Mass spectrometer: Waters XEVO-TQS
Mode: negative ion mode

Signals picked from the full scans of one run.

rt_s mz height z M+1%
26 172.020 9.9e6 - -
26 171.764 8.8e6 - -
26 172.148 6.7e6 - -
26 172.404 3.4e6 - -
26 116.833 3.0e6 - -
29 171.700 1.0e7 - -
29 172.084 9.6e6 - -
29 171.892 9.5e6 - -
29 171.572 9.0e6 - -
29 171.956 8.9e6 - -
29 171.636 8.4e6 - -
29 171.508 6.7e6 - -
29 172.212 5.7e6 - -
29 171.444 4.9e6 - -
29 159.024 4.8e6 - -
29 158.960 4.7e6 - -
29 172.916 4.5e6 - -
29 172.276 3.9e6 - -
29 158.447 2.8e6 - -
32 171.828 1.0e7 - -
32 159.088 3.6e6 - -
32 158.575 3.2e6 - -
34 179.447 2.9e7 - -
34 180.087 1.5e7 - -
34 450.558 1.5e7 - -
34 180.151 1.4e7 - -
34 179.511 1.2e7 - -
34 151.405 1.1e7 - -
34 180.279 1.1e7 - -
34 180.215 1.1e7 - -
34 180.023 1.0e7 - -
34 179.639 9.0e6 - -
34 179.575 8.3e6 - -
34 151.469 8.2e6 - -
34 477.763 5.3e6 - -
34 451.070 4.9e6 - -
34 449.597 4.3e6 - -
34 339.109 4.2e6 - -
34 477.827 4.2e6 - -
34 338.917 4.0e6 - -
